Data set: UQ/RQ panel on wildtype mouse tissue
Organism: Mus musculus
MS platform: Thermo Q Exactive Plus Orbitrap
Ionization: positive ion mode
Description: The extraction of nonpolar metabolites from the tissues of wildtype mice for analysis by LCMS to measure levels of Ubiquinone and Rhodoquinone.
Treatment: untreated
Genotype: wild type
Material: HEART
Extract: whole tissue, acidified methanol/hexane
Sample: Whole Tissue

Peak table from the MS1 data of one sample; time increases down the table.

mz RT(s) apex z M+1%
619.424 295 2.1e4 - -
946.757 295 2.0e4 1 57
959.736 295 1.6e4 - -
687.631 295 1.4e4 - -
665.570 295 2.0e4 - -
887.727 295 1.6e4 - -
758.580 295 1.5e4 - -
633.546 295 1.3e4 - -
920.753 296 3.4e4 - -
686.644 296 3.0e4 - -
871.743 296 2.8e4 1 81
675.496 296 1.8e4 - -
930.758 296 1.6e4 - -
677.481 296 1.6e4 - -
615.487 296 1.3e4 - -
898.768 296 2.6e4 - -
954.759 296 1.8e4 - -
951.686 296 1.7e4 - -
629.495 296 1.3e4 - -
906.794 297 3.3e4 - -
648.464 297 3.0e4 - -
953.727 297 2.3e4 - -
702.525 297 2.3e4 - -
718.661 297 2.1e4 1 64
944.736 297 2.0e4 - -
731.588 297 1.8e4 - -
686.541 297 1.7e4 - -
969.753 297 1.7e4 - -
799.585 297 1.6e4 - -
946.741 297 1.6e4 - -
905.785 297 1.6e4 - -
701.397 298 2.5e4 - -
701.508 298 2.4e4 - -
870.717 298 2.2e4 - -
892.690 298 2.0e4 - -
636.631 298 1.9e4 - -
680.587 298 1.6e4 - -
889.668 298 1.6e4 - -
970.771 298 1.3e4 - -
747.547 298 1.3e4 - -
776.701 298 1.3e4 - -
645.506 298 1.3e4 - -
794.570 298 1.3e4 - -
839.669 298 1.2e4 - -
621.432 298 3.1e4 - -
908.684 298 2.6e4 - -
791.546 298 2.3e4 - -
757.592 298 2.1e4 - -
843.684 298 1.9e4 - -
716.548 298 1.7e4 - -
747.533 298 1.4e4 - -
757.462 298 1.4e4 - -
659.514 298 1.4e4 - -
731.567 298 1.3e4 - -
957.742 298 1.2e4 - -
879.754 298 1.2e4 - -
886.726 299 2.9e4 - -
918.714 299 2.4e4 - -
792.534 299 2.4e4 - -
898.755 299 2.3e4 - -
672.527 299 2.2e4 - -
605.411 299 2.1e4 - -
825.687 299 2.0e4 - -
863.616 299 1.9e4 - -
924.794 299 1.9e4 - -
775.569 299 1.9e4 - -
934.679 299 1.9e4 - -
905.629 299 1.6e4 - -
818.473 299 1.5e4 - -
720.671 299 1.5e4 - -
748.542 299 1.4e4 - -
922.758 299 3.2e4 - -
939.751 299 2.9e4 - -
628.499 299 2.9e4 - -
687.384 299 2.6e4 - -
881.641 299 2.3e4 - -
949.645 299 2.1e4 - -
649.435 299 2.0e4 1 47
614.482 299 1.8e4 - -
716.544 299 1.5e4 - -
732.555 299 1.5e4 - -
880.612 299 1.5e4 - -
789.617 299 1.4e4 - -
673.511 299 1.4e4 - -
801.600 299 1.4e4 - -
714.444 299 1.3e4 - -
877.743 299 1.2e4 - -
830.648 299 1.2e4 - -
664.663 300 2.1e4 1 42
699.496 300 1.8e4 1 47
859.697 300 1.3e4 - -
621.544 301 3.4e4 1 46
642.605 301 3.1e4 1 38
814.627 301 2.2e4 - -
762.568 301 1.5e4 - -
647.558 301 1.3e4 - -
778.566 301 1.2e4 - -
745.598 301 3.4e4 - -
813.604 301 3.3e4 - -
761.576 301 2.8e4 - -
674.631 301 2.6e4 1 58
740.645 301 2.6e4 - -
825.671 301 2.2e4 - -
902.699 301 1.9e4 - -
794.704 301 1.8e4 - -
876.755 301 1.5e4 - -
815.649 301 1.4e4 - -
764.705 301 1.3e4 - -
618.608 301 1.2e4 - -
936.725 302 3.4e4 - -
788.610 302 2.9e4 - -
750.527 302 2.0e4 - -
856.684 302 1.7e4 - -
834.747 302 1.6e4 - -
982.278 302 1.4e4 - -
904.767 303 3.4e4 1 37
930.770 303 2.5e4 - -
833.596 303 2.5e4 1 58
616.466 303 2.1e4 - -
943.722 303 2.0e4 - -
732.677 303 1.9e4 1 46
868.708 303 1.8e4 - -
670.615 303 1.7e4 1 49
829.651 303 1.6e4 - -
969.735 303 1.4e4 - -
946.714 303 1.3e4 - -
915.702 303 2.6e4 - -
839.647 303 1.7e4 - -
767.527 303 1.3e4 - -
855.175 303 1.2e4 - -
614.490 304 2.0e4 - -
951.677 304 1.9e4 - -
981.278 304 1.6e4 - -
980.279 304 1.5e4 - -
818.605 304 1.4e4 - -
836.577 304 1.3e4 - -
814.669 304 2.3e4 1 76
955.741 304 1.9e4 - -
820.601 304 1.4e4 - -
867.133 304 1.4e4 1 87
746.571 304 1.4e4 - -
945.723 305 1.5e4 - -
933.683 306 2.6e4 - -
644.600 306 1.7e4 1 37
661.491 306 1.5e4 - -
645.497 306 1.4e4 - -
929.725 306 2.4e4 - -
633.638 306 1.7e4 - -
702.535 306 1.4e4 - -
751.525 306 1.3e4 - -
972.738 306 1.2e4 - -
913.215 306 1.2e4 - -
693.468 306 1.2e4 - -
922.769 307 2.8e4 - -
931.711 307 1.6e4 - -
944.723 307 1.6e4 - -
729.542 307 1.4e4 - -
713.566 307 1.4e4 - -
724.523 307 1.3e4 - -
689.648 307 1.3e4 - -
635.561 307 1.3e4 - -
953.733 307 2.0e4 - -
688.522 307 2.0e4 - -
987.699 307 1.3e4 - -
708.622 307 1.2e4 - -
841.692 308 3.0e4 1 75
892.683 308 1.7e4 - -
915.719 309 3.1e4 - -
688.644 309 1.8e4 - -
744.570 309 1.7e4 - -
908.786 309 1.6e4 - -
621.443 309 2.6e4 1 27
853.745 309 2.4e4 1 66
836.739 309 2.3e4 - -
902.722 309 2.1e4 1 49
898.767 309 1.9e4 - -
703.530 309 1.8e4 - -
863.753 309 1.5e4 - -
920.724 310 2.8e4 - -
997.729 310 2.6e4 1 78
766.527 310 2.6e4 - -
839.673 310 2.5e4 - -
786.599 310 2.1e4 - -
934.809 310 2.0e4 - -
704.518 310 1.6e4 1 67
682.603 310 1.2e4 - -
810.565 310 1.2e4 - -
687.384 311 2.3e4 - -
840.677 311 2.2e4 - -
626.395 311 2.0e4 - -
861.494 311 1.8e4 - -
905.639 311 1.5e4 - -
746.689 311 1.3e4 1 58
890.776 311 1.2e4 - -
714.438 311 1.2e4 - -
917.704 311 3.3e4 1 54
824.661 311 2.5e4 - -
860.741 311 2.5e4 1 44
825.670 311 2.3e4 1 65
929.735 312 2.1e4 - -
